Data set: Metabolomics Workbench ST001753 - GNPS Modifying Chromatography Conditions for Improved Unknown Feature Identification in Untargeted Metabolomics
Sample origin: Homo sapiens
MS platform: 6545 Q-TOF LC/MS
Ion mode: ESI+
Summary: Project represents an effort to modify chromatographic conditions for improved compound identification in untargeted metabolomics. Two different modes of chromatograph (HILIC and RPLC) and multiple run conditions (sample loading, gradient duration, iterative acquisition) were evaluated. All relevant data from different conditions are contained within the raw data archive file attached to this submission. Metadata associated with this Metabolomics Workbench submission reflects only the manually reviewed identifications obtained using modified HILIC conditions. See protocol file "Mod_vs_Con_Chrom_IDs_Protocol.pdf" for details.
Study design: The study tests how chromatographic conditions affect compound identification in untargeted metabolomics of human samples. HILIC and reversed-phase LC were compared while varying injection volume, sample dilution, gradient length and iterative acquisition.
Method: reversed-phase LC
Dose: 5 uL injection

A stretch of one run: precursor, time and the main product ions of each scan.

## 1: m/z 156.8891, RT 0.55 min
strong (>30%): 68.977 82.947 84.959
medium (5-30%): 40.970 54.986 56.965 58.960 80.947 83.037 96.939 108.962 110.961 111.909 112.900 112.920 126.934

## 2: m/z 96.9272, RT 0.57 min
strong (>30%): 56.965 68.982
medium (5-30%): 40.988 96.928

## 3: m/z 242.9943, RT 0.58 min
strong (>30%): 138.973 182.962
medium (5-30%): 83.010 84.960 85.963 108.962 126.954 153.984 154.964 154.985 170.945 183.964 200.939
weak (<5%): 85.005 128.988 129.014 196.987 201.943

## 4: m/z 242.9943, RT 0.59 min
strong (>30%): 108.962 138.972 153.983 170.945 182.962
medium (5-30%): 84.959 88.952 112.897 124.914 126.956 139.975 168.965 183.962 196.928 196.988 197.083 198.869 198.918 238.860
weak (<5%): 184.961 224.943

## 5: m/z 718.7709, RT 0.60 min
strong (>30%): 64.017 158.963 159.970 214.916 272.938 288.920 290.930 350.889 357.909 362.917 378.829 474.828 475.834 582.847 582.900 588.822 604.789 650.792 672.775
medium (5-30%): 282.906 371.894 374.897 418.885 502.505 512.849 582.786 604.847 701.799

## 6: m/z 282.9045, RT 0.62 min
strong (>30%): 82.944 170.926 214.918
medium (5-30%): 177.087

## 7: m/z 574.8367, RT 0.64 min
strong (>30%): 80.946 96.920 206.894 216.926 272.941 322.882 390.799 438.965 478.933
medium (5-30%): 98.918 114.891 191.077 242.928 262.941 264.842 310.875 312.856 314.845 318.799 322.814 331.827 332.835 340.791 396.791 432.759 462.956 476.942 516.903

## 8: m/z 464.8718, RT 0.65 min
strong (>30%): 80.948 96.922 244.874 396.994
medium (5-30%): 106.949 112.894 202.882 206.894 211.959 222.866 232.892 278.899 296.816

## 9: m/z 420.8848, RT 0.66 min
strong (>30%): 40.961 98.918 112.895 114.894 374.995
medium (5-30%): 100.915 383.035

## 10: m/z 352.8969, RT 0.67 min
strong (>30%): 80.947 90.977 98.918 161.086 191.078 249.018
medium (5-30%): 82.944 96.923 158.961 177.055 263.093

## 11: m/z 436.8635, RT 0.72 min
strong (>30%): 40.962 80.947 82.946 104.108 112.896 209.014 219.017 379.086 393.955
medium (5-30%): 82.974 105.127 112.929 138.906 140.898 205.759 225.977 233.094 241.029 257.007 257.995 279.047 280.846 317.004 318.053 360.995 362.038 364.001
weak (<5%): 214.011

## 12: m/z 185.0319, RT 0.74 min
strong (>30%): 61.086 68.048 87.100 105.110 126.003

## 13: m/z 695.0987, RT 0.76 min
strong (>30%): 695.096
medium (5-30%): 315.081 359.038
weak (<5%): 235.097 315.037 315.677 316.072 317.087 326.081 337.066 337.172 353.029 368.989 376.989 389.977 401.977 402.983 436.259 453.809 462.905 514.975 515.008 534.925 547.881 574.981 580.951 597.089 677.019

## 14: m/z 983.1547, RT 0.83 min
strong (>30%): 315.077 691.063
medium (5-30%): 690.099 691.006 692.065
weak (<5%): 316.079 690.199

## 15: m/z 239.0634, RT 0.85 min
strong (>30%): 71.084 92.048 95.052 97.074 110.973 221.199
medium (5-30%): 95.085 221.066

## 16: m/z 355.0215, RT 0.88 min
strong (>30%): 40.961 201.087 247.090 265.018 294.988 309.005 355.021
medium (5-30%): 103.058 134.997 143.083 157.090 160.059 204.995 207.013 222.053 223.002 229.082 232.988 236.984 238.994 295.994
weak (<5%): 208.040 219.989

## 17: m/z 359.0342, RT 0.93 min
strong (>30%): 269.048 301.036
medium (5-30%): 99.091 125.097 139.109 143.080 160.060 169.056 177.086 199.987 204.027 205.027 207.095 214.001 247.087 252.984 253.049 255.030 266.995 269.014 270.047 281.027 311.037 312.998 314.004 314.123 339.042 341.096

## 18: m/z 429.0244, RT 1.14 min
strong (>30%): 136.064 137.062 161.033 269.038 385.948
medium (5-30%): 160.066 190.991 192.931 218.938 227.030 236.994 240.964 251.032 272.953 287.051 295.030 331.048 331.403 339.972 341.132 352.947 353.039 384.043 386.007 396.935

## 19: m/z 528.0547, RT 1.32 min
strong (>30%): 167.996 191.017 360.032 361.023 399.011
medium (5-30%): 121.991 192.019 212.019 228.017 230.983 254.032 257.014 267.004 293.016 299.024 317.032 331.042 337.054 342.014 359.031 360.922 369.406 380.988
weak (<5%): 335.033

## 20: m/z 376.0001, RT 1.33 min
strong (>30%): 206.982 207.985 333.008
medium (5-30%): 127.030 155.974 163.977 170.022 182.010 185.959 199.999 233.989 249.986 271.979 290.002 297.965 312.010 314.996 315.981 358.989
weak (<5%): 243.987 246.990 247.990 250.994 305.885

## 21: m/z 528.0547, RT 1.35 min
strong (>30%): 360.033 361.025
medium (5-30%): 167.996 191.017 192.016 193.024 214.003 236.000 254.027 293.023 294.997 314.984 316.029 317.026 335.968 359.034 361.902 380.995 381.993 399.005
weak (<5%): 290.018 340.041

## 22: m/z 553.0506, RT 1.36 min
strong (>30%): 169.032 294.964 295.024 385.025 386.988 449.033 465.003
medium (5-30%): 40.963 271.775 281.018 296.998 318.016 323.021 324.022 342.025 349.937 361.009 385.972 391.972 423.948 425.417 449.292 506.993

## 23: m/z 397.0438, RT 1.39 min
strong (>30%): 361.019
medium (5-30%): 61.040 183.968 222.952 228.978 270.976 308.991 317.020 353.970 362.019 379.027
weak (<5%): 212.999 223.108 250.006 278.121 379.928

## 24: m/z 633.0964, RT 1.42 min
strong (>30%): 375.009
medium (5-30%): 206.984 288.198 293.093 297.040 298.046 336.023 337.029 376.012 401.467 407.982 465.061 504.051 504.923 505.053 527.997 590.932
weak (<5%): 503.877

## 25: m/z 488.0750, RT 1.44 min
strong (>30%): 358.993
medium (5-30%): 244.093 258.910 301.105 315.013 316.944 320.048 325.977 332.002 354.979 358.092 359.032 359.254 360.021 360.120 377.151 381.967 389.933 390.979 396.982 452.836
weak (<5%): 228.012

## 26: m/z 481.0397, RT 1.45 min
strong (>30%): 137.044 258.027 302.016 346.009 351.994
medium (5-30%): 186.919 250.031 257.018 296.154 305.991 333.984 334.971 355.932 358.042 368.017 390.969 420.090
weak (<5%): 352.881 434.884

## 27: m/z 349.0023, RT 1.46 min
strong (>30%): 84.044 137.046 137.060 171.041 183.930 191.952 215.031 219.943 261.039 305.025
medium (5-30%): 97.026 99.966 126.031 130.050 136.053 147.008 159.027 174.940 180.891 181.009 219.969 234.034 246.914 267.003 269.874 304.967 313.011 329.031

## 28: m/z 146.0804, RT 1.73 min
strong (>30%): 84.070 91.044 119.037
medium (5-30%): 44.041 100.010
weak (<5%): 58.057 58.986 69.025 103.041 128.060

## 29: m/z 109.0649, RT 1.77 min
strong (>30%): 65.029 91.042 94.030
medium (5-30%): 53.029 66.035 77.028 79.043 81.058 93.021 107.036
weak (<5%): 41.030 55.009

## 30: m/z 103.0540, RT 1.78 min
strong (>30%): 77.027
medium (5-30%): 51.014

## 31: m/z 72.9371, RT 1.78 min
strong (>30%): 42.025 55.924 57.047
medium (5-30%): 43.974 44.040 45.025 55.044 56.040 58.051 70.053
weak (<5%): 44.982 57.367

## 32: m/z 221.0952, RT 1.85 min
strong (>30%): 56.047 104.049
medium (5-30%): 61.008 74.057 99.053 173.088
weak (<5%): 127.081

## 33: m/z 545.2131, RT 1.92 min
strong (>30%): 414.116
medium (5-30%): 176.062 254.979 264.918 282.039 282.074 283.022 323.082 327.983 365.015 392.126 414.013 414.908 415.119
weak (<5%): 87.976 176.031 281.081 301.931 492.163

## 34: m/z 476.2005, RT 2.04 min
strong (>30%): 176.067 302.020 346.011 476.201
medium (5-30%): 86.096 112.099 132.102 186.001 229.996 243.006 258.028 279.982 345.020
weak (<5%): 212.024 214.041 264.968 396.040 430.148

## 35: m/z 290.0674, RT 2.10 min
strong (>30%): 158.883 204.030 216.068
medium (5-30%): 61.053 69.052 84.960 86.096 86.107 87.100 103.037 110.976 111.891 125.989 146.859 151.034 158.026 159.018 162.902 173.092 187.020 202.114 203.935 204.002 216.029 235.041 244.128
weak (<5%): 226.243 240.883

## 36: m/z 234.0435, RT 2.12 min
strong (>30%): 91.056 137.059 142.999 175.003
medium (5-30%): 41.040 70.070 92.991 138.961 154.975 156.024 186.004 217.193

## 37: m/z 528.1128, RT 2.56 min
strong (>30%): 110.065 298.067 302.100 309.999 367.015 404.969 441.065 445.221
medium (5-30%): 204.077 207.992 262.094 369.795 386.178 433.961 437.952 450.752 468.906

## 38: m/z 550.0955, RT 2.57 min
strong (>30%): 322.861 341.950 341.972 372.016 386.477 387.950 389.041 531.850
medium (5-30%): 64.975 342.024 348.077 389.088 389.970 398.992 421.975 438.863 453.088 533.097

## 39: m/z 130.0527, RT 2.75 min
strong (>30%): 56.943
medium (5-30%): 55.935 56.050 59.931 71.929 72.937 88.908 88.981 97.969
weak (<5%): 53.948 84.044 84.079

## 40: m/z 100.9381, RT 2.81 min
strong (>30%): 72.937
medium (5-30%): 55.054 55.935

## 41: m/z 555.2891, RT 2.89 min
strong (>30%): 118.086 209.094 218.007 225.099 267.106 296.131 350.177 356.190 409.216 413.954 537.274 555.284
medium (5-30%): 192.059 266.152 278.118 279.967 331.198 336.012 410.080 410.223 516.183 538.067 540.910 545.187

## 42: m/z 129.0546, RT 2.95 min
strong (>30%): 55.935 56.942 72.937
medium (5-30%): 40.970 52.948 54.947 56.963 59.931 62.981 68.943 72.045 83.929 84.079 84.959 96.938 96.959 97.967 102.037
weak (<5%): 55.054 83.009

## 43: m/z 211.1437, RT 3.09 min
strong (>30%): 211.143
medium (5-30%): 62.984 67.979 72.045 84.960 133.028 137.893 138.093 151.992 193.036
weak (<5%): 73.065 137.909 163.950 166.088 174.980 175.224

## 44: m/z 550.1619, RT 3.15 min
strong (>30%): 221.101 316.013 340.967 385.087 385.967 391.178 416.136 439.722 459.925 513.855 541.757
medium (5-30%): 110.068 225.926 412.985 413.229 426.228 535.625
weak (<5%): 341.034

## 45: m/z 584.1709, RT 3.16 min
strong (>30%): 279.111 302.088 416.052 426.250 506.073 541.007 547.720 575.799
medium (5-30%): 238.111 433.025 456.052 545.149 553.976
weak (<5%): 302.156

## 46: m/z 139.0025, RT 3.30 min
strong (>30%): 120.952
medium (5-30%): 43.017 65.940 66.983 82.933 85.002 92.048 93.057 96.044
weak (<5%): 94.979

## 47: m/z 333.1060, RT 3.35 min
strong (>30%): 86.095 98.983 157.082 163.037 200.122 200.984 215.051 221.001 225.826 288.145 314.791
medium (5-30%): 81.068 83.019 157.025 178.882 197.029 201.017 204.066 209.830 226.066 241.825 257.040 257.995 280.839 287.905 314.139 315.101 315.194

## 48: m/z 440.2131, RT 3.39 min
strong (>30%): 70.064 127.084 130.104 155.078 225.121 286.140 312.871 325.151 440.212
medium (5-30%): 82.032 139.999 171.069 210.051 227.055 250.121 267.092 269.941 277.992 283.696 292.098 297.146 308.042 351.036 370.163 391.969 394.971 421.767 422.187

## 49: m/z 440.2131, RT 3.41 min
strong (>30%): 84.043 102.056 118.086 127.085 155.080 282.990 286.142 302.152 326.859 328.825 334.017 341.944 353.951 393.985
medium (5-30%): 150.962 250.116 286.173 296.126 312.928 318.952 353.667 354.012 355.942 380.963 383.177 440.212

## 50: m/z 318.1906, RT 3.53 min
strong (>30%): 98.097 107.083 133.095 139.073 153.102 155.091 179.045 187.115 218.040 222.110 238.993 254.922 300.852
medium (5-30%): 66.949 85.027 98.117 144.105 152.066 155.039 198.085 200.940 254.966 276.949
weak (<5%): 254.987

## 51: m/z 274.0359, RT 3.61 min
strong (>30%): 44.048 70.064 71.048 72.081 156.890 158.094 165.873 170.863 175.119 180.012 215.998
medium (5-30%): 72.102 72.958 84.046 118.155 132.078 144.948 146.054 153.993 169.952 175.155 185.863 198.110 202.886 214.982 244.056 258.129
weak (<5%): 156.941
